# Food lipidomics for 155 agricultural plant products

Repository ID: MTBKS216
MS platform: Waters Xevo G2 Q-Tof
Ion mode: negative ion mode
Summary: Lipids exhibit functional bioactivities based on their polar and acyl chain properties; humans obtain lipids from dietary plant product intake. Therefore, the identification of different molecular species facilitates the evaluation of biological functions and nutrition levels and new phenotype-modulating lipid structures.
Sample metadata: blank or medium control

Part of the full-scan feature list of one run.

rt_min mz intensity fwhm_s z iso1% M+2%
9.88 146.880 1.6e2 3 - - -
9.88 133.049 8.1e1 1 - - -
9.88 159.892 1.0e2 2 - - -
9.88 121.037 2.2e2 2 - - -
9.88 161.890 1.1e2 2 - - -
9.89 187.942 1.1e2 1 - - -
9.90 182.836 3.9e2 2 - - -
9.90 485.293 2.4e2 4 - - -
9.90 107.019 2.4e2 2 - - -
9.90 134.036 1.8e2 1 - - -
9.90 106.043 1.4e2 3 - - -
9.90 324.711 1.6e2 2 - - -
9.91 136.052 1.4e2 2 - - -
9.92 146.876 9.3e1 3 - - -
9.93 187.943 2.9e2 1 - - -
9.93 139.008 1.4e2 3 - - -
9.93 138.020 1.2e2 2 - - -
9.95 243.899 2.7e2 2 - - -
9.96 300.210 1.7e2 3 - - -
9.96 134.038 1.7e2 1 - - -
9.96 182.838 1.3e2 2 - - -
9.96 119.944 1.2e2 2 - - -
9.97 144.882 3.6e2 3 - - -
9.97 219.845 3.1e2 3 - - -
9.98 157.933 2.2e2 2 - - -
9.98 199.803 2.1e2 5 - - -
9.98 286.766 1.2e2 2 - - -
9.98 109.037 4.0e2 3 - - -
9.98 142.883 3.5e2 2 - - -
9.99 240.868 9.6e1 2 - - -
9.99 164.837 5.7e1 3 - - -
10.01 146.877 1.8e2 4 - - -
10.01 255.824 1.2e2 2 - - -
10.01 182.835 2.2e2 2 - - -
10.02 221.845 3.0e2 1 - - -
10.02 136.056 1.4e2 1 - - -
10.02 179.861 2.2e2 2 - - -
10.03 197.804 3.4e2 1 - - -
10.03 219.840 2.7e2 2 - - -
10.03 201.963 9.4e1 2 - - -
10.03 157.930 9.0e1 2 - - -
10.03 121.041 1.8e2 2 - - -
10.03 162.892 1.6e2 1 - - -
10.04 144.885 4.0e2 3 - - -
10.04 195.815 2.4e2 3 - - -
10.04 134.037 1.6e2 2 - - -
10.04 430.639 1.1e2 3 - - -
10.04 219.848 3.5e2 2 - - -
10.04 221.840 1.9e2 4 - - -
10.04 485.284 1.8e2 3 - - -
10.05 156.893 1.0e2 1 - - -
10.05 191.854 8.5e1 2 - - -
10.05 286.761 1.9e2 3 - - -
10.05 148.051 1.8e2 3 - - -
10.05 123.055 1.6e2 1 - - -
10.05 122.034 1.1e2 2 - - -
10.06 106.037 3.8e2 2 - - -
10.06 124.053 2.1e2 2 - - -
10.06 119.945 1.6e2 2 - - -
10.07 121.036 9.1e1 1 - - -
10.07 280.913 2.1e2 2 - - -
10.07 160.891 1.4e2 2 - - -
10.08 322.713 3.0e2 3 - - -
10.08 100.931 2.4e2 3 - - -
10.08 216.880 1.0e2 3 - - -
10.09 142.881 2.6e2 4 - - -
10.09 136.049 1.1e2 1 - - -
10.10 322.720 2.8e2 2 - - -
10.10 300.201 1.4e2 2 - - -
10.10 223.844 6.4e1 1 - - -
10.11 199.807 2.2e2 1 - - -
10.11 124.049 1.5e2 3 - - -
10.11 167.881 7.9e1 2 - - -
10.13 399.934 1.4e2 2 - - -
10.13 107.024 1.3e2 2 - - -
10.14 320.712 3.9e2 4 - - -
10.14 110.041 2.0e2 2 - - -
10.14 119.944 1.7e2 3 - - -
10.14 189.861 1.4e2 3 - - -
10.14 199.802 1.2e2 3 - - -
10.14 286.758 1.4e2 5 - - -
10.15 197.813 3.2e2 1 - - -
10.15 158.972 1.9e2 2 - - -
10.15 245.952 1.5e2 3 - - -
10.15 324.714 2.8e2 3 - - -
10.15 181.937 1.2e2 2 - - -
10.15 299.871 5.4e1 2 - - -
10.16 318.717 1.8e2 2 - - -
10.16 134.036 1.7e2 2 - - -
10.17 243.900 2.8e2 4 - - -
10.17 148.050 9.7e1 3 - - -
10.18 123.056 1.7e2 4 - - -
10.18 158.975 3.0e2 1 - - -
10.18 144.881 2.9e2 2 - - -
10.18 137.031 1.5e2 2 - - -
10.20 288.752 1.6e2 2 - - -
10.20 219.844 3.5e2 2 - - -
10.20 221.849 2.4e2 2 - - -
10.20 195.810 2.3e2 3 - - -
10.21 119.947 1.1e2 2 - - -
10.21 130.989 9.7e1 2 - - -
10.22 121.036 1.8e2 3 - - -
10.22 160.893 1.2e2 4 - - -
10.23 319.231 2.0e2 1 - - -
10.24 324.706 2.4e2 3 - - -
10.24 695.471 1.3e2 2 - - -
10.24 142.885 2.6e2 3 - - -
10.24 261.889 1.4e2 2 - - -
10.24 284.761 9.4e1 2 - - -
10.25 221.844 2.6e2 2 - - -
10.25 216.878 2.5e2 2 - - -
10.25 138.019 1.4e2 4 - - -
10.26 199.810 8.9e1 2 - - -
10.26 219.844 3.1e2 3 - - -
10.26 100.930 2.1e2 2 - - -
10.26 146.879 8.5e1 2 - - -
10.27 158.978 1.8e2 2 - - -
10.27 124.052 1.5e2 2 - - -
10.27 134.036 1.2e2 1 - - -
10.27 144.879 3.3e2 2 - - -
10.27 162.841 1.3e2 2 - - -
10.29 320.716 2.7e2 1 - - -
10.29 160.840 9.7e1 6 - - -
10.29 195.817 2.0e2 2 - - -
10.30 344.192 1.0e2 3 - - -
10.31 255.821 1.2e2 2 - - -
10.31 318.712 1.2e2 2 - - -
10.31 243.902 2.1e2 3 - - -
10.31 134.039 1.0e2 2 - - -
10.31 122.029 8.7e1 2 - - -
10.31 187.939 1.3e2 1 - - -
10.31 237.875 9.0e1 2 - - -
10.32 124.049 2.7e2 4 - - -
10.32 221.840 2.5e2 3 - - -
10.33 158.979 2.3e2 3 - - -
10.33 322.720 4.0e2 3 - - -
10.33 162.839 7.8e1 2 - - -
10.35 106.038 2.9e2 1 - - -
10.35 221.846 2.9e2 2 - - -
10.36 139.008 2.8e2 2 - - -
10.36 492.113 1.8e2 3 - - -
10.36 182.839 1.4e2 2 - - -
10.36 197.810 3.6e2 2 - - -
10.37 144.882 4.0e2 8 - - -
10.37 158.978 3.0e2 2 - - -
10.38 133.043 4.5e1 1 - - -
10.39 492.105 1.2e2 1 - - -
10.39 142.878 3.7e2 2 - - -
10.39 320.711 3.0e2 2 - - -
10.39 129.055 8.8e1 2 - - -
10.39 221.842 1.8e2 4 - - -
10.41 124.053 1.7e2 1 - - -
10.41 182.837 2.0e2 2 - - -
10.41 157.935 6.0e1 2 - - -
10.41 130.041 1.6e2 1 - - -
10.42 180.863 1.8e2 2 - - -
10.43 162.890 2.3e2 1 - - -
10.44 195.813 3.1e2 2 - - -
10.44 164.840 8.5e1 2 - - -
10.44 100.934 3.1e2 1 - - -
10.44 288.753 1.4e2 2 - - -
10.45 320.719 2.9e2 3 - - -
10.45 142.882 3.4e2 4 - - -
10.45 221.845 2.1e2 2 - - -
10.46 127.052 1.1e2 2 - - -
10.46 174.864 6.7e1 2 - - -
10.46 130.992 6.6e1 2 - - -
10.46 122.037 1.6e2 4 - - -
10.46 148.055 1.6e2 1 - - -
10.47 146.878 1.3e2 2 - - -
10.47 199.805 3.1e2 5 - - -
10.48 146.966 3.6e2 1 - - -
10.48 197.812 2.7e2 3 - - -
10.48 187.941 2.7e2 3 - - -
10.48 123.056 2.2e2 1 - - -
10.48 134.036 1.6e2 5 - - -
10.48 124.049 2.6e2 1 - - -
10.49 158.975 2.1e2 5 - - -
10.49 344.186 2.0e2 3 - - -
10.49 182.837 1.2e2 1 - - -
10.49 197.806 2.9e2 1 - - -
10.50 322.717 3.2e2 4 - - -
10.50 130.042 1.5e2 3 - - -
10.50 430.635 1.3e2 2 - - -
10.51 106.041 1.8e2 2 - - -
10.51 219.847 3.1e2 8 - - -
10.52 123.057 2.4e2 3 - - -
10.52 100.933 3.4e2 2 - - -
10.52 138.020 2.0e2 1 - - -
10.53 177.855 2.7e2 3 - - -
10.53 321.900 2.5e2 2 - - -
10.57 106.037 1.5e2 2 - - -
10.57 185.945 5.0e1 3 - - -
10.58 137.004 1.4e2 3 - - -
10.58 162.838 1.1e2 3 - - -
10.58 119.948 1.8e2 4 - - -
10.58 169.050 7.4e1 1 - - -
10.59 134.038 1.1e2 2 - - -
10.59 187.866 5.1e1 1 - - -
10.59 158.976 2.7e2 5 - - -
